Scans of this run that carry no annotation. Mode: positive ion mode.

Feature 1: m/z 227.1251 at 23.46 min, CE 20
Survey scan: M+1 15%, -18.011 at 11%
44.049	100
52.360	33
59.092	12
169.095	12
189.945	12

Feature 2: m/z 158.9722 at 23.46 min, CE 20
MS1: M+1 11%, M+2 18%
54.946	26
55.935	11
56.943	100
66.938	4
70.956	21
133.014	15
144.875	4

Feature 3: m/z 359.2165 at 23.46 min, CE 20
61.040	88
121.941	19
149.936	100
166.929	94
175.995	88
198.768	19
294.759	56
359.216	69

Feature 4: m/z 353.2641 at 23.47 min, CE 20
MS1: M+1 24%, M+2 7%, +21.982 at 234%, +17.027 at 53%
143.949	81
147.078	86
158.891	56
294.889	100
295.967	72

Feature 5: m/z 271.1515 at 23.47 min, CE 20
61.037	26
65.965	21
117.867	21
128.983	55
152.923	95
174.989	88
215.130	21
230.137	21
254.242	100

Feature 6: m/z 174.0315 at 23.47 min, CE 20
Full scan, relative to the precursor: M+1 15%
44.752	20
49.813	20
55.934	100
56.572	20
57.933	63
79.004	20

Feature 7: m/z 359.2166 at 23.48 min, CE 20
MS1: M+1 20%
43.053	28
44.013	100
114.022	23
208.792	23
208.858	97
229.146	23
327.131	23
359.220	54

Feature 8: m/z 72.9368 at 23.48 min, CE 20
55.934	100
65.990	29
70.296	29

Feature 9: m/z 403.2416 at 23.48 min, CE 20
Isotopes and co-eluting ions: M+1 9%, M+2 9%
46.063	100
163.024	76
206.889	16
260.824	62
330.763	16
403.243	49

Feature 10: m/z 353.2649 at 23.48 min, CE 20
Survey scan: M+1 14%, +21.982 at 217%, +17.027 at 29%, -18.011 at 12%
45.033	100
48.938	7
61.040	39
73.026	34
145.959	7
152.058	30
211.092	50
215.017	23
255.155	7
353.266	20

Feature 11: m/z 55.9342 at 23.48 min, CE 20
55.934	100

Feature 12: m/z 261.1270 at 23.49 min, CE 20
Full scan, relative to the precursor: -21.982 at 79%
72.045	12
93.073	62
158.985	21
182.224	12
193.219	12
217.984	59
221.054	12
221.821	12
245.224	38
261.129	100

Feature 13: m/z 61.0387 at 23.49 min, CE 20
60.558	100

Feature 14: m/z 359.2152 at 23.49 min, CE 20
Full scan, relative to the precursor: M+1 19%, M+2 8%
57.070	100
118.861	20
142.993	91
177.112	84
241.959	20
263.783	20
300.693	20
307.926	20
349.915	20
359.217	84

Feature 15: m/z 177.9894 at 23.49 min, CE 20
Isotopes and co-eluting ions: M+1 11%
101.095	21
133.053	100
146.400	21
163.344	21

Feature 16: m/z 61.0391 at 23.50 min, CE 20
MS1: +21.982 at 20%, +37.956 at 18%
43.984	100

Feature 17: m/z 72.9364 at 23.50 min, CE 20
72.644	30
72.936	100
73.146	30
73.711	30
94.493	30
213.951	30
285.454	30
312.116	30
371.071	30
378.391	30

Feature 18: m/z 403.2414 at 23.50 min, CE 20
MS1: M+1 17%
198.906	100
217.349	38
221.357	38
239.029	38

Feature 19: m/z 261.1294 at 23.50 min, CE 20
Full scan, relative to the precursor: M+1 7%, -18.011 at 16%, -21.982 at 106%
43.055	100
95.953	15
130.977	70
135.944	68
141.963	80
155.961	95
160.990	45
243.055	15
261.130	63

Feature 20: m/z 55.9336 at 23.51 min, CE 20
50.550	6
55.934	100

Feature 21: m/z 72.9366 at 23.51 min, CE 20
43.609	20
55.933	100

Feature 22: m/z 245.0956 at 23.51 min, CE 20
43.054	83
60.072	100
67.095	17
173.874	17

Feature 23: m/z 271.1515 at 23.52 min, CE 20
45.033	77
84.052	79
168.972	100
192.960	73
253.191	96

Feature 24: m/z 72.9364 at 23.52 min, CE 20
55.933	100

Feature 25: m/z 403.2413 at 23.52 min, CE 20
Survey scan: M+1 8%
77.029	25
244.233	25
259.915	39
338.875	100
354.218	25
400.246	25
403.245	81

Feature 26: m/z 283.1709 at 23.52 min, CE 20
43.055	17
45.033	100
69.069	29
71.084	22
100.075	35
111.079	23
136.947	19
147.941	22
177.111	30
179.016	23

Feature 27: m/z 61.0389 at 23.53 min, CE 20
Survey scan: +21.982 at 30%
43.983	100

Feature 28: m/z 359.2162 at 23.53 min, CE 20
69.014	10
74.030	56
165.921	51
215.868	10
223.871	26
359.218	100

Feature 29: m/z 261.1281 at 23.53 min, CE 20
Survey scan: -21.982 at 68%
41.038	56
51.025	11
55.933	100
110.988	27
136.952	49
154.965	47
161.129	79
203.845	33
217.052	25
261.127	79

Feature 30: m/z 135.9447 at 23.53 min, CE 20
55.934	100
66.818	16
74.838	16

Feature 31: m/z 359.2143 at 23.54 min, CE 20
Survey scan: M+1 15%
165.899	55
166.932	100
185.224	11
297.250	15
347.233	11
359.218	24

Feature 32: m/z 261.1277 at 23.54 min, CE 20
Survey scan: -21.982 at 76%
45.032	100
72.903	32
72.939	16
88.870	13
127.123	13
163.107	52
177.955	64
205.201	14
237.946	46
261.131	68

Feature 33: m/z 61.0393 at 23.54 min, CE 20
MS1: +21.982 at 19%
43.986	100
46.283	31

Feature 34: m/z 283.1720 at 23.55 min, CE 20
45.033	100
55.055	30
57.069	20
57.128	11
58.065	24
62.983	13
71.086	25
116.963	30
133.082	21
241.092	20

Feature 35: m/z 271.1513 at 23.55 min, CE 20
55.933	66
57.070	74
111.025	60
130.976	94
149.904	81
152.914	68
157.064	62
168.944	87
178.919	85
255.052	100

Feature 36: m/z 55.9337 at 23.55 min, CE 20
55.935	100

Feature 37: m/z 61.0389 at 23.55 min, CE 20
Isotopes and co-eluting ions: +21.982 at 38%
61.015	100

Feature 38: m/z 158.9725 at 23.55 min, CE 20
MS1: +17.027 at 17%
41.398	11
54.947	31
56.942	100
84.248	11
148.770	11

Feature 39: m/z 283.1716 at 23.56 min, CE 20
43.017	14
45.033	100
71.085	26
83.045	20
100.076	26
112.080	15
124.989	24
133.085	34
178.161	27
179.591	7

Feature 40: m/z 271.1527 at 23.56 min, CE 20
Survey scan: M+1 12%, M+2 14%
46.036	92
46.977	19
78.990	19
105.027	19
113.950	100
150.911	85
194.107	19
205.791	19
254.247	68

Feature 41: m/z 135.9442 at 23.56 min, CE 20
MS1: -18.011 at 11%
53.040	100
72.031	26
116.873	26
132.089	26

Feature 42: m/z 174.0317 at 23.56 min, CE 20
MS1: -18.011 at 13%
55.935	100
99.480	19
104.988	19
114.291	19
118.886	19

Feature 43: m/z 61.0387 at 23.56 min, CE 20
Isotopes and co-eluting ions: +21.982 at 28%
58.617	100

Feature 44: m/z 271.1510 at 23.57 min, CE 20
43.054	56
44.049	45
44.261	11
72.937	51
97.102	48
103.039	61
118.084	50
150.945	100
177.932	15
254.242	32

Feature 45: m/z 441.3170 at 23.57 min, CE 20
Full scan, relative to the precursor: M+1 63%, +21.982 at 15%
45.034	100
57.069	81
73.027	57
105.067	44
121.068	52
163.111	41
165.095	47
204.911	39
291.229	41
380.028	45

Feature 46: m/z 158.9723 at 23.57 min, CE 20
41.901	15
48.884	15
55.934	52
56.942	100
59.583	15
61.233	15
129.584	15

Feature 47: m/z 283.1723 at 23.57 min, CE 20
45.034	66
45.043	38
55.053	100
56.057	46
56.899	9
57.070	30
58.072	14
69.068	58
216.007	50
261.974	51

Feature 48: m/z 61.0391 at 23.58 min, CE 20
43.983	100

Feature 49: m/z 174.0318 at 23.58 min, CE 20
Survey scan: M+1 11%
55.934	86
66.561	28
70.941	100

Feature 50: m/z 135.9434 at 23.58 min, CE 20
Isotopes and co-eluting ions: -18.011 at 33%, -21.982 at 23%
41.077	100
44.702	100
52.435	100
64.132	100
86.774	100
130.362	100

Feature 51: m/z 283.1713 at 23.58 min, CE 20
41.038	13
45.033	100
46.065	12
69.070	13
73.030	12
85.101	11
107.015	10
120.952	9
139.919	10
179.992	9

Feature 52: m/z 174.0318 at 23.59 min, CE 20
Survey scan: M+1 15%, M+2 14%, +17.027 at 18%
52.974	100
53.681	100
74.594	100
103.192	100
112.042	100

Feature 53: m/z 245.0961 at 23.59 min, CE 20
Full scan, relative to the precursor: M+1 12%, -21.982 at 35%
55.945	15
57.069	87
92.875	15
165.944	100

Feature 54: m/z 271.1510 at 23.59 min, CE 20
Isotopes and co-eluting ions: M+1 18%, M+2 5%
41.039	77
45.990	20
57.033	86
84.028	16
150.932	62
168.949	100
169.926	41
180.905	86
194.909	50
246.900	66

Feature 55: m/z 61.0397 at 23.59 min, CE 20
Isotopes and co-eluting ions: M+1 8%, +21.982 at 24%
41.798	25
45.979	100

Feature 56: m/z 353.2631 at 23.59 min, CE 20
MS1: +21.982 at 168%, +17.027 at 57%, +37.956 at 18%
45.034	79
57.071	68
61.039	94
73.026	63
163.147	46
215.881	18
247.201	46
250.960	100
279.912	45
327.165	51

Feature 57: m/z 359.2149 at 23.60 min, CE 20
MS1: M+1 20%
47.218	24
63.359	24
79.216	24
107.369	24
113.382	24
177.913	95
287.817	24
293.525	24
331.528	100
340.176	24

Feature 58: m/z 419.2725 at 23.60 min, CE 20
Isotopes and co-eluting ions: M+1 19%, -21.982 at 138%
111.041	87
200.870	44
206.175	14
250.872	71
283.796	78
308.829	44
339.800	87
369.960	14
419.272	100

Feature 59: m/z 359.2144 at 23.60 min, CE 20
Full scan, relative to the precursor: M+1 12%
61.040	60
113.974	42
123.114	47
163.977	44
166.929	55
177.933	49
227.947	60
245.951	39
279.908	51
359.214	100

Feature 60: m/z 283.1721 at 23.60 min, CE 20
43.017	40
43.054	16
44.013	19
45.033	100
55.055	19
61.036	5
71.085	22
76.854	5
83.084	13
275.917	17

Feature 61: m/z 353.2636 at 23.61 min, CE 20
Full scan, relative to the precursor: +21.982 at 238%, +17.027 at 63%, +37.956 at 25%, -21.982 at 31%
45.034	100
151.855	26
154.985	26
164.080	26
167.912	76
191.114	26
262.851	38
353.260	65

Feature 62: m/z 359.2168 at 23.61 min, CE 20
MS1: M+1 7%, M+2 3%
40.936	5
50.908	5
127.965	5
154.069	5
169.903	27
183.911	19
257.052	5
257.102	15
296.927	13
359.214	100

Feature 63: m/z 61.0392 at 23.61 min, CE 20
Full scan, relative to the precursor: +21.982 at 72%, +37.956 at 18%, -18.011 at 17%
50.059	100

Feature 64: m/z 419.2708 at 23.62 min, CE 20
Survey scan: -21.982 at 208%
62.094	17
113.873	17
172.880	17
177.139	17
198.850	75
247.989	38
294.872	100
307.218	46
359.866	46
419.273	63

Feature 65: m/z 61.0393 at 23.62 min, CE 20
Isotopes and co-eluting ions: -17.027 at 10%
51.933	100

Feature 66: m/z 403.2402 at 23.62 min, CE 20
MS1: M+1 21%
130.114	15
133.907	15
171.059	74
250.875	51
319.180	51
340.878	15
346.824	56
403.244	100

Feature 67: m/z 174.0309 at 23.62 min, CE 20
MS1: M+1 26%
62.849	16
68.472	16
114.957	86
126.400	16
146.094	100
170.952	16

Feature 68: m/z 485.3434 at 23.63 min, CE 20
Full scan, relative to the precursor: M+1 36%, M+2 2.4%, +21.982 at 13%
89.058	100
93.081	13
119.086	31
132.096	43
209.120	66
228.133	54
291.233	36
325.864	78
335.159	49
417.229	57

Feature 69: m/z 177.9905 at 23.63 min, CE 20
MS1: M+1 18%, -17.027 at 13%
49.666	18
56.942	100
59.324	18
64.444	18
72.512	18
78.638	18
101.513	18
120.077	98
123.968	18

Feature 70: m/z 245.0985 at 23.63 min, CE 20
41.038	93
133.064	100
146.971	63
147.929	91

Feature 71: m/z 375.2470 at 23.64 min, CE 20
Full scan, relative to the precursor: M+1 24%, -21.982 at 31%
113.031	3
115.054	9
199.058	10
202.929	3
227.883	21
247.238	6
255.869	11
270.757	3
319.197	3
375.247	100

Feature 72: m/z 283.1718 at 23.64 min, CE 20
45.033	100
55.053	6
113.094	8
138.134	7
139.998	10
153.124	12
181.989	9
237.733	2
247.738	2

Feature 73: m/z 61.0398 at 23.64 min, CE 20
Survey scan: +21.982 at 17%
46.792	100

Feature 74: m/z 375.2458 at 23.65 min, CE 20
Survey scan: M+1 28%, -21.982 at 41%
171.077	26
273.939	3
333.650	3
341.268	6
356.270	20
375.247	100

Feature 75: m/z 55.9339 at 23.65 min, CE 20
46.914	7
55.935	100

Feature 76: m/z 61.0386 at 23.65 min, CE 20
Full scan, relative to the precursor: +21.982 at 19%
45.380	100

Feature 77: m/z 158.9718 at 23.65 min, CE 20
55.936	30
56.942	100
56.965	43
57.942	41
72.936	29
85.061	8
108.139	8

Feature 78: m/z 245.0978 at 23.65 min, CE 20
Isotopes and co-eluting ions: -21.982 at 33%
45.058	12
57.069	100
58.064	72
67.953	78
126.945	60
194.931	12

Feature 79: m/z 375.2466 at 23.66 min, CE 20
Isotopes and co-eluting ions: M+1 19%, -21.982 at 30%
58.073	16
87.923	3
120.843	3
154.922	3
170.094	3
176.068	11
217.110	3
263.232	3
334.946	12
375.248	100

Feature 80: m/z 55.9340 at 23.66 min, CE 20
44.316	9
47.625	9
55.937	100

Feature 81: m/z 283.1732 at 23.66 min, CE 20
43.054	21
45.033	100
57.070	23
60.516	4
85.633	4
86.061	26
106.939	4
107.175	4
119.955	4
259.124	19

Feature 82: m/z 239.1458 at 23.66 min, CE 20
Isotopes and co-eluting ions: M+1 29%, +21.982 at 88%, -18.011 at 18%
45.033	100
56.942	16
71.947	4
145.963	17

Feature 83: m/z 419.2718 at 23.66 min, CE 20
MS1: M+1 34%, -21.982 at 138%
220.920	16
327.245	16
342.925	29
351.245	38
419.274	100

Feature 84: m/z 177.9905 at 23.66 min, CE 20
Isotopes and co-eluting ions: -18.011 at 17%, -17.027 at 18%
42.561	13
55.934	100
122.096	44
141.094	13
153.537	13

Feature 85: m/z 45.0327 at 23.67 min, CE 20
40.509	100

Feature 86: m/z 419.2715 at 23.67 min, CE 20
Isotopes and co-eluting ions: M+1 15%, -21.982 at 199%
163.995	32
216.095	8
240.970	38
301.879	14
307.934	31
334.798	11
348.192	19
359.214	26
371.895	32
419.273	100

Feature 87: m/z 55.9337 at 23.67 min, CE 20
47.383	11
49.417	12
52.399	11
55.933	100

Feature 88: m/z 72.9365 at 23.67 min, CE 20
54.585	19
55.932	56
72.937	100

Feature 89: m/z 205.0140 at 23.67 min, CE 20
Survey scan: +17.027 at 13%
43.016	100
56.945	53
130.085	88
180.941	78

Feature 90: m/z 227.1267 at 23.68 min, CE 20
45.033	100
93.882	11
107.930	11
186.016	11

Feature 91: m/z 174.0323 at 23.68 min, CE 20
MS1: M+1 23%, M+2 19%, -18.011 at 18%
41.885	24
47.268	24
53.939	100
63.003	71
88.197	24

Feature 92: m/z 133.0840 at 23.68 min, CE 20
43.798	100
76.380	100
97.549	100
102.959	100

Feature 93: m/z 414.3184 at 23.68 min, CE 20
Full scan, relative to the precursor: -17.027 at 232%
43.056	56
71.086	100
106.955	11
116.118	11
121.062	58
126.983	45
188.909	11
271.152	45
272.152	34
285.001	71

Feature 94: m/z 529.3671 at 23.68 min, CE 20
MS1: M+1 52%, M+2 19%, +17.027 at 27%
49.995	23
196.896	23
207.101	100
398.468	23
496.600	23

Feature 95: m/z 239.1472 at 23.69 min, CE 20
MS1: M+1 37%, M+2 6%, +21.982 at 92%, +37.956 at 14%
45.035	100
55.933	25
56.943	22
59.051	52
73.029	53
97.942	22
101.057	7
112.027	49
115.954	34
164.984	21

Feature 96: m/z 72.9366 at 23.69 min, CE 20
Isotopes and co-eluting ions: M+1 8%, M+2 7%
43.973	24
47.799	24
55.935	100

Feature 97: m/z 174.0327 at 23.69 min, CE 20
55.935	100
56.329	28
135.289	28
142.674	28
150.695	28
164.402	28

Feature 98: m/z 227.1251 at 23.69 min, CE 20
62.929	17
127.057	44
148.097	17
166.929	100
175.053	17
208.898	67

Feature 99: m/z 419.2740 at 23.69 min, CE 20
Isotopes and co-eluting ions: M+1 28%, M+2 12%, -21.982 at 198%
55.933	12
67.933	62
130.888	11
185.200	11
275.160	11
283.842	11
419.273	100

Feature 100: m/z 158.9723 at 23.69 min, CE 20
56.941	100
62.372	15
114.984	47

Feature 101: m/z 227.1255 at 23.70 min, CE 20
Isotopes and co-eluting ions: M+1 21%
44.051	77
45.034	100
46.452	14
47.467	14
52.864	14
58.771	14
70.442	14
77.772	14
79.440	14
171.853	14

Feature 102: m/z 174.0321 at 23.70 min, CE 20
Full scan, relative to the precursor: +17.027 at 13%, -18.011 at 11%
44.925	14
63.004	100
71.951	49
88.968	51
123.989	63
157.863	14

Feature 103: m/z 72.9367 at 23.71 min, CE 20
42.901	9
51.052	9
55.934	100
56.821	9
56.934	30
64.859	9

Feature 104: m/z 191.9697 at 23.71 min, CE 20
56.707	25
76.446	25
104.820	25
112.114	25
132.957	100
141.071	69

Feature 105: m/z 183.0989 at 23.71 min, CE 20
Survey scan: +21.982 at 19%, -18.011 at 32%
45.034	100
53.938	82
61.936	20
167.175	20

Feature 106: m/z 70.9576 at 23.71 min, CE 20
40.200	13
54.978	13
55.934	100

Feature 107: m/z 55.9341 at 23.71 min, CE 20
44.538	4
52.219	4
55.934	100

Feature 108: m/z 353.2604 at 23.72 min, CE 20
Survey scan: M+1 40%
45.034	70
57.070	100
59.040	16
62.912	16
71.084	82
121.065	67
232.870	60
253.116	16
311.067	82
336.752	16

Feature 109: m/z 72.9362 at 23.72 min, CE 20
44.151	12
55.933	100
72.939	48

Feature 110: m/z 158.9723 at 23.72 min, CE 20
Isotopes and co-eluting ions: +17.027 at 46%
46.236	10
55.934	100
56.942	37
78.825	10
97.459	10
126.204	10
126.959	64

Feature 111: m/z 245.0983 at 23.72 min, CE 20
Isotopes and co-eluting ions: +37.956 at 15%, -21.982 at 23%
41.037	87
55.055	100
55.979	39
214.937	82

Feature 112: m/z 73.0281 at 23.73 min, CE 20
55.933	100
66.890	13
69.069	13

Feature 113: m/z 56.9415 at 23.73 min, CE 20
55.934	100
56.964	74
61.002	13
64.242	13
75.119	13
84.783	13
99.983	13
127.109	13
162.562	13
171.758	13

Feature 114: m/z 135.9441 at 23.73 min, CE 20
96.821	100
106.128	100

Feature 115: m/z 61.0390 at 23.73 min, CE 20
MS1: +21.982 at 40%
48.521	100

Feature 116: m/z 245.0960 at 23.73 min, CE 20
57.070	68
58.073	100
96.954	12
126.129	12
158.052	12

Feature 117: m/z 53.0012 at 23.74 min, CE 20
45.540	100

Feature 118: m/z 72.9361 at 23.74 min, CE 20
44.092	6
55.932	100

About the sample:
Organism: Homo sapiens
Acquired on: Bruker TIMS tof MS
Sample: extract: FASP residue (concentrate); material: urine; chromatography: Reversed phase; Bruker Intensity Solo 1.8 C18-2 (2.1 × 100 mm 1.8 μm 90 Å)
Project: Evaluation of FASP protocol for a mass spectrometry based multiomics analysis of urine sample
Accession: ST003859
